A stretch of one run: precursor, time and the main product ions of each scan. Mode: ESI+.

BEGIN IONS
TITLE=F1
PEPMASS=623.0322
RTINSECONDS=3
289.9430 11
331.9512 12
351.9620 10
393.9688 25
413.9769 15
415.9716 14
455.9883 18
457.9831 6
475.9909 24
477.9888 46
540.0061 100
541.0069 11
558.0176 32
623.0332 95
END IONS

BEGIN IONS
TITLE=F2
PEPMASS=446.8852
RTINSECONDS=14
106.9483 10
112.8983 11
158.9628 11
165.9863 21
169.9886 36
176.0390 13
185.9588 100
201.9298 34
214.0107 11
219.0809 17
221.0177 12
235.0544 11
236.9855 10
280.0838 18
END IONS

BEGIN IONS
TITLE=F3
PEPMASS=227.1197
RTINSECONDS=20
95.0661 8
110.0726 81
111.0776 9
114.0680 100
115.0656 6
116.0896 5
122.0579 8
122.0752 8
141.0989 6
142.0847 13
156.0779 9
164.0843 6
169.0942 6
209.1358 7
END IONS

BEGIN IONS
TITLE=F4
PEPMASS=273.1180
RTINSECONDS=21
113.0472 8
113.0721 36
114.0668 8
137.0479 41
138.0643 10
156.0785 100
157.0836 10
165.0266 6
183.0432 13
184.0743 14
185.0580 11
200.0858 9
202.0381 6
202.0825 61
END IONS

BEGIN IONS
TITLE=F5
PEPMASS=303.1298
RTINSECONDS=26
114.0702 7
116.0803 8
137.0210 13
137.0381 21
139.0493 21
154.0636 21
165.0306 78
166.0363 10
178.0641 11
180.0812 9
183.0409 100
184.0433 9
200.0653 13
224.0701 12
END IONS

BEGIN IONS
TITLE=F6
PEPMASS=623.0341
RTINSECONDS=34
204.9738 6
331.9515 16
351.9572 11
393.9683 27
395.9678 6
413.9743 16
415.9736 16
455.9846 18
475.9921 26
477.9906 45
540.0060 100
541.0104 13
558.0182 33
623.0341 89
END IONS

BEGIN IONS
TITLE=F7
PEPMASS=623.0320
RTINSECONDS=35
289.9456 10
331.9504 15
351.9610 9
373.9656 8
393.9684 23
413.9744 14
415.9733 15
455.9873 23
475.9920 25
477.9880 40
540.0082 100
541.0038 11
558.0192 32
623.0326 91
END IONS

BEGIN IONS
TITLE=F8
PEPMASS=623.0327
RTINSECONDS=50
289.9406 9
331.9516 13
351.9604 14
393.9706 28
413.9771 17
415.9744 15
455.9854 22
457.9768 7
475.9910 22
477.9894 39
540.0063 100
541.0078 13
558.0173 33
623.0330 91
END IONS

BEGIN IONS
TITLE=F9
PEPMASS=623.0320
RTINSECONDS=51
289.9449 8
331.9525 14
351.9599 10
393.9701 23
395.9614 7
413.9716 14
415.9742 15
455.9886 14
475.9947 23
477.9883 41
540.0063 97
541.0109 13
558.0176 32
623.0327 100
END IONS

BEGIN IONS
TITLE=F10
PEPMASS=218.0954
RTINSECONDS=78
107.0503 11
111.0529 5
130.0536 6
144.0517 6
144.0832 100
145.0849 32
148.0771 10
149.0806 11
154.1265 6
171.0932 5
176.0761 7
186.0580 5
190.0966 9
218.0931 52
END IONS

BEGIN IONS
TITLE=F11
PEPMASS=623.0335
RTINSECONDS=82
289.9446 7
331.9550 17
351.9608 12
373.9669 7
393.9688 19
413.9759 19
415.9691 16
455.9885 20
475.9933 25
477.9870 39
540.0055 100
541.0048 13
558.0169 36
623.0332 84
END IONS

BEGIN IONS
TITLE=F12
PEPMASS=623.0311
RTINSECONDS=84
289.9435 7
331.9530 13
351.9606 11
393.9693 22
413.9767 15
415.9727 15
455.9888 20
457.9804 7
475.9950 22
477.9885 39
540.0068 100
541.0084 10
558.0192 30
623.0325 96
END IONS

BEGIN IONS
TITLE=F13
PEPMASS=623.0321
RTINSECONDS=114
289.9410 10
331.9538 13
351.9591 9
393.9688 21
413.9754 19
415.9722 15
455.9875 24
457.9824 8
475.9930 24
477.9887 44
540.0056 100
541.0113 15
558.0202 35
623.0317 96
END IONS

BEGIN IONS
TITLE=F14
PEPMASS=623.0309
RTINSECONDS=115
289.9413 8
331.9525 13
351.9591 10
393.9691 24
413.9782 15
415.9708 13
455.9874 21
457.9865 7
475.9938 26
477.9882 33
540.0057 100
541.0071 14
558.0187 30
623.0338 98
END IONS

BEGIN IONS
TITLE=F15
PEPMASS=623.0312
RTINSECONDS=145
289.9404 6
331.9537 14
351.9577 11
393.9698 21
413.9768 20
415.9740 14
455.9845 21
457.9822 7
475.9935 25
477.9885 44
540.0074 100
541.0054 12
558.0146 35
623.0336 91
END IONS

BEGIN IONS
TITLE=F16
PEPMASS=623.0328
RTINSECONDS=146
289.9453 8
331.9520 13
351.9606 11
393.9699 25
413.9731 18
415.9690 15
455.9870 20
457.9872 6
475.9928 19
477.9888 42
540.0062 100
541.0104 11
558.0176 33
623.0314 96
END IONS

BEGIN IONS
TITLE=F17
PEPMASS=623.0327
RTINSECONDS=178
289.9361 6
331.9521 11
351.9622 8
393.9699 23
413.9738 12
415.9691 14
455.9855 21
457.9810 6
475.9967 19
477.9900 40
540.0071 100
541.0097 12
558.0142 34
623.0323 87
END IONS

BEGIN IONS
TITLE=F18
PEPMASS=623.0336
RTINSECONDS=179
331.9512 9
351.9583 11
373.9678 7
393.9711 26
413.9759 15
415.9737 16
455.9869 22
475.9929 29
477.9907 38
478.9867 6
540.0046 100
541.0059 10
558.0187 34
623.0346 95
END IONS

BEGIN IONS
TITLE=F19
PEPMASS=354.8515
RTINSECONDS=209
116.0713 30
129.0657 23
129.1048 100
171.0763 33
175.1210 77
181.0625 26
185.1691 22
187.1454 37
199.0706 33
209.0859 24
215.1404 24
217.0811 55
226.1231 42
262.1526 54
END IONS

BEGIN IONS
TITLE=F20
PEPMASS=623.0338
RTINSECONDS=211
289.9421 7
331.9517 9
351.9607 8
393.9698 21
413.9792 14
415.9744 13
455.9868 17
457.9837 8
475.9933 22
477.9913 42
540.0053 96
541.0098 13
558.0159 31
623.0325 100
END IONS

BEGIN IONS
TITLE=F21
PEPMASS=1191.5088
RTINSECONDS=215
337.2408 10
460.2453 7
462.2651 100
463.2686 30
464.2638 11
480.2770 69
481.2779 23
482.2710 6
498.2869 46
499.2886 11
516.2930 25
517.3031 10
596.2582 12
1031.5964 10
END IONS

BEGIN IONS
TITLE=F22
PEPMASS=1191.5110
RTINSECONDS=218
337.2502 10
460.2512 3
462.2659 100
463.2684 30
464.2702 8
480.2759 32
481.2805 9
482.2757 3
498.2856 35
499.2909 10
500.2865 3
560.2350 4
578.2442 7
995.5709 4
END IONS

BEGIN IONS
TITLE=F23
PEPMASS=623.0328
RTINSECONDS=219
289.9426 6
331.9546 11
351.9594 7
393.9697 21
413.9774 16
415.9725 14
455.9873 20
457.9832 7
475.9931 22
477.9883 40
540.0055 100
541.0079 11
558.0167 31
623.0328 98
END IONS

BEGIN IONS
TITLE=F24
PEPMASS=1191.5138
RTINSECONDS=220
337.2510 10
338.2522 4
462.2660 100
463.2693 30
464.2660 11
480.2739 33
481.2802 11
482.2819 4
498.2881 38
499.2906 12
500.2878 3
560.2358 6
578.2446 8
579.2454 3
END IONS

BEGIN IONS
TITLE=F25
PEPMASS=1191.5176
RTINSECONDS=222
337.2538 13
460.2482 6
462.2662 100
463.2735 38
464.2608 7
480.2802 28
481.2786 12
498.2283 6
498.2911 31
499.2873 8
560.2258 9
560.2501 10
561.2388 6
578.2481 8
END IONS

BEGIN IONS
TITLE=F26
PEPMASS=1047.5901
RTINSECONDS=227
335.2357 15
460.2512 76
461.2485 18
462.2660 83
463.2685 24
478.2595 100
479.2625 30
480.2721 29
496.2699 78
497.2738 22
498.2810 21
514.2816 60
515.2861 15
532.2938 12
END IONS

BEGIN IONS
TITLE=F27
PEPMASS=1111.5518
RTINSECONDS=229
460.2523 20
462.2663 100
463.2678 48
464.2769 20
478.2606 53
480.2756 68
481.2811 22
496.2717 24
498.2868 40
499.2888 19
500.2863 15
514.2875 26
516.3011 21
532.2960 26
END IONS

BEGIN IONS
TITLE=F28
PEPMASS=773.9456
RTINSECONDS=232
319.2408 3
337.2507 15
338.2545 4
462.2653 100
463.2686 30
464.2663 9
480.2755 43
481.2790 13
482.2769 4
498.2864 29
499.2887 9
500.2875 3
516.2974 11
517.3015 4
END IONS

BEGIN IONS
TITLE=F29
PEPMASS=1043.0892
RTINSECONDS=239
462.2665 78
463.2686 23
480.2739 81
481.2804 23
498.2856 91
499.2939 26
500.2900 12
516.2963 57
517.3043 18
538.2795 100
539.2850 26
1031.5974 60
1032.5988 40
1033.5977 19
END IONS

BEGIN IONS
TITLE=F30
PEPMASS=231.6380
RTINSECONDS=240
119.0903 12
126.0219 100
128.0224 13
143.0892 17
157.0995 13
159.1184 22
171.1182 22
181.1042 11
185.1371 15
197.1316 26
199.1460 13
201.1618 16
211.1519 17
225.1614 11
END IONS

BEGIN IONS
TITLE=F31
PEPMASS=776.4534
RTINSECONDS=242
319.2404 3
337.2511 16
338.2543 5
462.2654 100
463.2692 33
464.2668 10
480.2760 43
481.2795 14
482.2784 5
498.2863 27
499.2896 8
500.2881 3
516.2975 10
517.3013 3
END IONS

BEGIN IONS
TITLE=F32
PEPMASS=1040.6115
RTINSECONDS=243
462.2655 74
463.2682 21
480.2762 80
481.2813 27
498.2870 100
499.2909 33
500.2899 13
516.2981 70
517.3055 23
538.2799 99
539.2833 26
1031.5933 72
1032.5961 46
1033.5935 17
END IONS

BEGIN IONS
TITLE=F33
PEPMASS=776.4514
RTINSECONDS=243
319.2422 3
337.2513 17
338.2548 5
462.2657 100
463.2690 32
464.2672 10
480.2763 42
481.2795 14
482.2773 4
498.2866 27
499.2896 9
500.2886 3
516.2956 10
517.3009 3
END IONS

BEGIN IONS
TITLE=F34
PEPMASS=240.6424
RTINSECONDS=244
108.0150 18
126.0225 100
131.0893 10
143.0883 11
145.1020 27
157.1033 12
159.1164 14
171.1174 16
195.1192 12
199.1516 23
211.1492 13
213.1631 12
227.1788 10
237.1670 14
END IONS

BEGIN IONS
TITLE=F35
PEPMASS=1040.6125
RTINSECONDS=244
462.2662 90
463.2693 27
480.2767 92
481.2768 28
482.2752 15
498.2871 96
499.2876 33
516.2980 74
517.2955 24
538.2784 100
539.2838 31
1031.5961 82
1032.5952 42
1033.6025 21
END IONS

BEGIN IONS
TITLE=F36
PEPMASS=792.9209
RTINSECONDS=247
319.2456 8
337.2544 25
338.2522 11
462.2679 100
463.2689 28
464.2637 12
480.2789 37
481.2831 15
498.2829 22
499.2841 8
500.2118 10
516.2922 9
538.2751 16
554.2474 7
END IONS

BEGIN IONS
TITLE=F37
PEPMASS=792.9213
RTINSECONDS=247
319.2414 6
337.2485 17
462.2642 100
463.2682 28
464.2626 9
480.2719 26
481.2774 8
498.2864 12
499.2950 5
500.2178 14
516.2937 5
520.2648 6
538.2803 20
539.2842 7
END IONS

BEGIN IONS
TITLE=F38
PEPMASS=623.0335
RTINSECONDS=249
289.9427 7
331.9537 14
351.9605 10
393.9705 26
413.9760 17
415.9706 15
455.9879 22
457.9850 6
475.9917 27
477.9892 43
540.0062 100
541.0076 12
558.0159 36
623.0330 97
END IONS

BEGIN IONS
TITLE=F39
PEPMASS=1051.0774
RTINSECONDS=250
462.2666 95
463.2720 28
480.2765 82
481.2774 32
498.2838 100
499.2899 30
516.2982 72
517.3030 25
533.3221 15
538.2813 85
539.2769 25
1031.5951 42
1032.6028 32
1033.5406 15
END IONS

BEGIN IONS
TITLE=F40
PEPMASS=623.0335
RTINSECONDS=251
289.9420 7
331.9539 12
351.9583 8
393.9689 22
413.9778 16
415.9708 13
455.9877 17
457.9810 7
475.9924 22
477.9898 37
540.0070 100
541.0087 13
558.0169 33
623.0319 87
END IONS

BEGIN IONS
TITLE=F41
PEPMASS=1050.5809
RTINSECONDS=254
462.2647 90
463.2708 28
480.2775 89
481.2798 25
498.2866 100
499.2899 33
516.2995 81
517.3019 24
533.3251 13
538.2788 76
539.2847 20
1031.5969 48
1032.5951 24
1033.6075 11
END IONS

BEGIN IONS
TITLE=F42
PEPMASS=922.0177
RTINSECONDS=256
107.0903 6
248.0952 11
337.2419 17
338.2617 12
406.2887 14
407.2871 6
462.1700 7
462.2635 100
463.2671 21
480.2806 25
481.2737 7
498.2919 12
554.2499 9
922.0201 98
END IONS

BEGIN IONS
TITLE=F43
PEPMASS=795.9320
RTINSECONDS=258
337.2469 19
462.2679 100
463.2660 28
464.2565 10
480.2809 33
481.2781 18
498.2874 19
500.2102 12
516.2998 12
520.2741 12
538.2773 54
539.2839 21
554.2468 8
560.2656 18
END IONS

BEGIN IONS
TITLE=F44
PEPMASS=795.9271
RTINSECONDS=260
337.2553 17
462.1913 10
462.2669 100
463.2708 38
480.2764 38
481.2753 10
498.2858 13
500.2140 12
516.2917 10
520.2760 18
538.2814 59
539.2800 22
554.2289 11
560.2615 10
END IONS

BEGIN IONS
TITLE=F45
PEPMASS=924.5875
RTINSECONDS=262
319.2401 7
337.2518 17
462.2680 100
463.2676 32
464.2669 7
480.2769 26
481.2772 7
498.2349 3
498.2852 11
499.2876 4
516.3040 5
921.9582 7
922.0131 17
923.0334 7
END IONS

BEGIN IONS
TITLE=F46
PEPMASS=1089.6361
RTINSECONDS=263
462.2660 9
480.2769 5
502.2970 33
503.3022 12
520.3077 100
521.3115 34
522.3102 10
538.3193 38
539.3218 13
556.3295 55
557.3344 18
558.3302 6
574.3401 27
575.3453 10
END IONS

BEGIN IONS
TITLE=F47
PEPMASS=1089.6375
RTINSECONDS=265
253.1969 4
462.2684 11
502.2975 35
503.3005 10
520.3074 100
521.3120 33
522.3110 9
538.3185 40
539.3186 11
556.3298 50
557.3340 15
558.3298 6
574.3401 27
575.3433 8
END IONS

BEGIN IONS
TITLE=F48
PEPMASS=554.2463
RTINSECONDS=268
184.0744 13
253.1990 6
267.1717 5
377.2822 15
395.2699 6
413.2596 5
457.3296 10
475.3406 14
502.2529 7
502.3010 11
518.2313 5
520.2653 6
536.2308 13
554.2466 100
END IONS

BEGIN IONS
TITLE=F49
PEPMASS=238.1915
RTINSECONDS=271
112.0480 4
124.0497 26
126.0680 15
138.0669 6
139.0766 58
140.0780 10
145.0937 4
148.1146 4
153.0856 6
168.1812 15
183.1196 4
210.1925 11
220.1807 5
238.1898 100
END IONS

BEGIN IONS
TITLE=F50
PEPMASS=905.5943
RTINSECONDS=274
319.2370 5
337.2522 25
338.2549 6
354.2773 100
355.2809 20
372.2875 68
373.2901 15
390.2985 16
408.3109 32
409.3089 6
462.2642 9
464.2811 45
465.2820 10
482.2936 6
END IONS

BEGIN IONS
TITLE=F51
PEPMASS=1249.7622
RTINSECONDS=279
464.2815 100
465.2876 30
466.2842 9
482.2937 75
483.2953 24
484.2962 6
500.3037 50
501.3041 11
502.3058 4
981.5958 5
999.6081 54
1000.6069 35
1001.6047 17
1002.6139 6
END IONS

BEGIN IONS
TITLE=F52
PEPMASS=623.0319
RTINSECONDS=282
289.9432 9
331.9531 11
351.9612 9
393.9684 20
413.9788 15
415.9724 13
455.9882 19
457.9812 7
475.9933 19
477.9904 39
540.0063 98
541.0097 13
558.0174 33
623.0319 100
END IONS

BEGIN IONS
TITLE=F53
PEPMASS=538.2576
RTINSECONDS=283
126.0207 7
148.0043 36
187.0968 8
227.1814 5
395.2473 6
413.2639 5
435.2541 5
484.2487 15
486.2628 5
502.2221 12
520.2302 19
521.2390 9
522.2484 5
538.2505 100
END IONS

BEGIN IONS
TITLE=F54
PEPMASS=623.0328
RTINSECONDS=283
289.9480 5
331.9543 13
351.9602 10
393.9680 21
413.9737 11
415.9728 15
455.9868 20
475.9926 20
477.9893 42
478.9829 5
540.0057 100
541.0073 14
558.0176 28
623.0305 96
END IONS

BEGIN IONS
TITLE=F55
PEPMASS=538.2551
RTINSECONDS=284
148.0032 45
184.0740 6
277.2182 9
337.2568 6
395.2539 13
413.2614 16
484.2498 17
486.2705 8
502.2297 24
503.2586 9
520.2460 23
521.2228 6
521.2438 7
538.2520 100
END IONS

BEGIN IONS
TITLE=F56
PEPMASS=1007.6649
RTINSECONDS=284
454.3357 29
462.2592 21
463.2797 16
464.2808 100
465.2835 49
466.2935 16
467.2795 14
472.3308 16
480.2802 13
482.3011 19
490.3568 19
498.2708 12
508.3598 39
522.2891 23
END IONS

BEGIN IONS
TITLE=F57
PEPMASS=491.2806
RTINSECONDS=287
109.1037 9
133.1034 14
145.1035 10
157.1061 7
159.1181 12
199.1504 12
239.1828 11
253.1961 100
254.1982 49
255.2017 14
293.2269 8
335.2785 8
393.3192 11
473.2735 10
END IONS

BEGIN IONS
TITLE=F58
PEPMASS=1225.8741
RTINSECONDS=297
355.2610 43
356.2657 12
373.2718 100
374.2755 27
375.2796 4
391.2827 8
392.2838 2
781.5656 2
799.5727 7
800.5767 4
817.5847 22
818.5889 12
819.5895 3
END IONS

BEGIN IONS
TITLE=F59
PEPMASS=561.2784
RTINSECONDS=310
109.0975 17
142.9409 100
145.1010 23
184.0427 20
184.0791 26
241.1856 20
245.0519 23
342.1124 23
383.3318 24
425.3243 18
431.2863 20
475.2849 18
558.2632 18
559.2917 23
END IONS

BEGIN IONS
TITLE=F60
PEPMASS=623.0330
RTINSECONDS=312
289.9428 10
331.9529 15
351.9600 12
393.9703 24
413.9737 18
415.9699 18
455.9874 24
457.9823 8
475.9945 24
477.9881 41
540.0052 100
541.0110 13
558.0158 35
623.0313 95
END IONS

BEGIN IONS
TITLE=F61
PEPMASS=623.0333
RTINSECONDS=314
289.9453 11
331.9523 14
351.9596 9
393.9692 24
413.9764 15
415.9661 14
455.9869 24
457.9830 8
475.9952 30
477.9913 38
540.0045 100
541.0053 11
558.0164 34
623.0323 97
END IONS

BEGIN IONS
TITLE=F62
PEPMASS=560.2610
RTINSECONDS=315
107.0814 10
142.9410 15
143.0888 7
147.1231 10
167.0952 7
184.0748 25
227.1837 8
237.1682 8
253.1635 7
253.1917 16
339.2266 7
343.2035 8
411.3286 11
560.2632 100
END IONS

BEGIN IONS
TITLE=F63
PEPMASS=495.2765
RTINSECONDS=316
104.1094 56
126.0147 18
131.0859 18
133.1022 15
184.0720 62
199.1386 19
227.1172 18
264.2692 66
324.2856 100
325.2914 33
379.2657 16
379.3029 17
415.3295 15
462.2800 15
END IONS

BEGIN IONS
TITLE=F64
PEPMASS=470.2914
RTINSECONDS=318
117.0725 7
124.9978 10
134.0271 100
135.0376 8
143.0851 6
169.1085 7
170.0583 6
184.0736 77
185.0716 17
225.1273 6
334.1077 6
411.2981 7
467.2995 7
468.3546 6
END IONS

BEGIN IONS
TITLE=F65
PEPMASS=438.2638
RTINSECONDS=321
105.0713 3
109.1080 3
133.9989 11
134.0270 100
155.0923 3
199.1463 3
209.1317 3
215.1539 2
247.1562 3
251.1795 4
303.1208 3
303.2019 2
371.2570 3
405.2284 3
END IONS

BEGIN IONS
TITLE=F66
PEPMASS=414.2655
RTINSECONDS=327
95.0404 4
117.0740 4
119.0819 14
124.0533 3
134.0284 100
135.0301 11
136.0271 6
137.1031 4
166.0710 3
184.0697 3
186.1035 3
196.0600 3
396.2299 3
412.2800 3
END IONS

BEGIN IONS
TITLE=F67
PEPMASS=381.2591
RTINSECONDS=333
104.1129 7
107.0871 5
145.1022 6
157.1067 5
184.0696 16
201.1580 10
268.1272 4
281.2209 6
289.1737 4
327.1599 4
332.2197 4
365.3307 7
379.2443 6
381.2557 100
END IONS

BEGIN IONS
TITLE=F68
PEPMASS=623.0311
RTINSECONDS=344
289.9403 8
331.9524 9
351.9621 9
393.9680 24
413.9766 14
415.9752 15
455.9792 16
457.9870 7
475.9938 21
477.9887 37
540.0048 100
541.0037 11
558.0164 25
623.0332 79
END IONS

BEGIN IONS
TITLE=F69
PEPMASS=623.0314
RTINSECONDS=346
311.9461 7
331.9564 11
351.9611 12
393.9702 18
413.9763 16
415.9746 12
455.9869 24
457.9813 7
475.9931 23
477.9886 41
540.0066 92
541.0073 16
558.0162 32
623.0338 100
END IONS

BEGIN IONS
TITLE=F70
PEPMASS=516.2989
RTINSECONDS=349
104.1097 21
146.9827 53
184.0730 100
199.1495 19
208.0641 14
213.1608 12
227.1465 29
227.1813 15
313.2715 32
319.2405 15
337.2531 28
459.2384 19
462.2667 42
463.2689 18
END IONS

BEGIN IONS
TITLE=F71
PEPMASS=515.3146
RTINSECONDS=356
104.1091 30
146.9835 20
184.0764 7
199.1494 10
208.0594 10
216.0642 10
227.1480 8
313.2711 21
319.2470 8
337.2489 28
457.2611 9
459.2478 100
462.2609 36
463.2643 10
END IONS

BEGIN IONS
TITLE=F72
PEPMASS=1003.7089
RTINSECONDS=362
104.1083 32
184.0736 16
445.2633 5
482.3576 100
483.3631 32
484.3662 7
485.2563 5
504.3390 14
505.3434 7
522.3530 42
523.3630 12
544.3384 9
545.3427 3
1003.7114 4
END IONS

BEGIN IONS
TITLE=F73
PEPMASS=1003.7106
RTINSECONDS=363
104.1089 35
184.0730 39
445.2631 26
482.3566 100
483.3598 16
484.3657 7
485.2710 8
504.3407 56
505.3415 13
518.3275 5
522.2799 8
522.3483 33
523.3489 8
544.3336 23
END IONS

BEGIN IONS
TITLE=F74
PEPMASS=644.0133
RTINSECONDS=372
184.0568 9
184.0827 10
188.0930 11
286.9851 14
317.2083 23
321.2336 10
341.2948 29
349.2347 100
350.2405 21
351.2505 11
542.2990 9
560.3276 8
641.2612 8
644.0194 14
END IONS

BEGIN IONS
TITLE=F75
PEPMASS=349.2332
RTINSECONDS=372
95.0500 5
118.0751 5
121.0372 5
165.1174 5
172.1204 4
184.0705 6
219.2047 5
239.1726 5
349.2308 100
END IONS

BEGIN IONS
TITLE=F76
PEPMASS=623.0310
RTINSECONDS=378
184.0736 18
331.9555 15
351.9592 12
393.9685 27
395.9629 9
413.9744 12
415.9700 15
455.9879 23
475.9939 23
477.9884 42
540.0050 100
541.0090 15
558.0193 38
623.0306 96
END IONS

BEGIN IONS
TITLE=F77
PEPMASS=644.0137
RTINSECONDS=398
161.1422 6
184.0726 6
286.8900 7
286.9422 9
286.9893 84
287.9700 8
287.9911 7
465.1588 12
465.2326 100
466.1725 6
466.2287 23
543.2835 6
544.9559 7
627.2858 6
END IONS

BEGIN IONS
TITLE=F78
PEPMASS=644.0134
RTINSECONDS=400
135.0025 8
184.0689 13
206.1087 8
278.9837 6
286.9426 8
286.9884 66
304.1008 7
305.0045 8
333.2272 7
465.1555 12
465.2359 100
466.2384 19
554.2440 5
586.4174 5
END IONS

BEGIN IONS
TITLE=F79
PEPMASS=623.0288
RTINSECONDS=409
245.9356 7
331.9503 11
351.9538 13
393.9670 19
413.9754 14
415.9676 12
455.9892 21
457.9676 7
475.9912 28
477.9845 45
540.0025 97
541.0128 13
558.0135 32
623.0317 100
END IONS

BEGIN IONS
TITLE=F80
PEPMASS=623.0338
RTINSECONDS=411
289.9479 9
331.9521 13
351.9673 9
393.9668 24
413.9760 13
415.9698 18
455.9835 25
475.9910 24
477.9915 41
540.0077 100
541.0074 13
558.0120 35
559.0266 12
623.0334 97
END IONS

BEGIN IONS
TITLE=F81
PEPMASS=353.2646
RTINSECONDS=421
98.9734 6
121.1070 9
124.9989 14
161.1345 7
165.1015 7
184.0757 100
185.0708 11
189.0047 10
264.2675 42
265.2377 8
265.2697 14
329.2123 5
335.1933 6
351.2475 7
END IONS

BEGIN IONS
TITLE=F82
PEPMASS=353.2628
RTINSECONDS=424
95.0929 6
105.0328 5
124.9967 6
143.0025 6
149.1385 5
184.0382 9
184.0732 100
185.0730 9
225.0443 5
240.1028 6
264.2614 47
265.2736 14
331.2052 7
353.2579 15
END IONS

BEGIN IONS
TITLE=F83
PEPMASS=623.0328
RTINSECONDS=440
331.9542 10
351.9616 11
373.9654 8
393.9708 26
413.9744 17
415.9687 13
455.9900 20
475.9946 27
477.9921 42
478.9905 9
540.0047 100
541.0082 11
558.0157 30
623.0331 96
END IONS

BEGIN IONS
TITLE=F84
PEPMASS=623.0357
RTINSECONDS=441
289.9432 8
331.9461 17
351.9624 12
353.9577 8
393.9727 31
413.9768 18
415.9691 19
455.9879 20
475.9869 22
477.9885 38
540.0021 100
541.0020 10
558.0195 37
623.0323 91
END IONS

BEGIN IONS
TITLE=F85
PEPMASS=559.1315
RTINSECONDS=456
224.0597 6
225.0513 12
226.0452 7
227.0359 8
286.0082 3
287.0136 4
299.0610 4
300.0554 4
301.0624 6
302.0614 4
355.0593 6
357.0717 5
358.0596 3
559.1298 100
END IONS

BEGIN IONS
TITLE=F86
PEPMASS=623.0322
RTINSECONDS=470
289.9411 11
331.9505 16
351.9628 12
393.9670 23
413.9681 13
415.9723 18
455.9864 25
457.9803 12
475.9952 23
477.9893 53
540.0010 95
541.0024 15
558.0219 35
623.0297 100
END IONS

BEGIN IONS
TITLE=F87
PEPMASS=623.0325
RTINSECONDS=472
289.9447 13
331.9511 17
351.9641 10
393.9705 24
413.9769 17
415.9654 12
455.9870 22
457.9839 11
475.9891 23
477.9886 45
540.0068 100
541.0067 11
558.0190 32
623.0289 89
END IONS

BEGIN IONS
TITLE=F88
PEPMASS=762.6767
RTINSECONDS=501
184.0734 72
185.0778 7
200.9512 9
216.9251 10
226.9457 21
360.2410 8
360.3237 100
361.3444 16
425.3361 73
426.3391 18
443.3469 9
561.2333 7
577.5103 8
693.5387 13
END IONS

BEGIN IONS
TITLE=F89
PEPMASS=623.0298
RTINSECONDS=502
226.9565 9
331.9546 10
351.9578 10
373.9668 11
393.9713 25
413.9714 11
415.9688 12
455.9787 18
457.9839 16
475.9942 28
477.9877 36
540.0065 100
558.0219 31
623.0341 90
END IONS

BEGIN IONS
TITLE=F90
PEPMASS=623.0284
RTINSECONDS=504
216.9229 7
331.9510 22
333.9478 11
351.9542 11
393.9699 18
413.9788 18
415.9658 8
455.9848 21
475.9952 25
477.9891 25
540.0077 100
541.0035 9
558.0129 28
623.0312 72
END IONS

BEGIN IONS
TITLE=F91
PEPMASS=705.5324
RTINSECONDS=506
125.0005 3
184.0733 100
184.8878 2
185.0758 10
226.9520 2
367.2354 4
423.2633 3
END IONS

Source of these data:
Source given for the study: animalia
MS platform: maXis
Preparation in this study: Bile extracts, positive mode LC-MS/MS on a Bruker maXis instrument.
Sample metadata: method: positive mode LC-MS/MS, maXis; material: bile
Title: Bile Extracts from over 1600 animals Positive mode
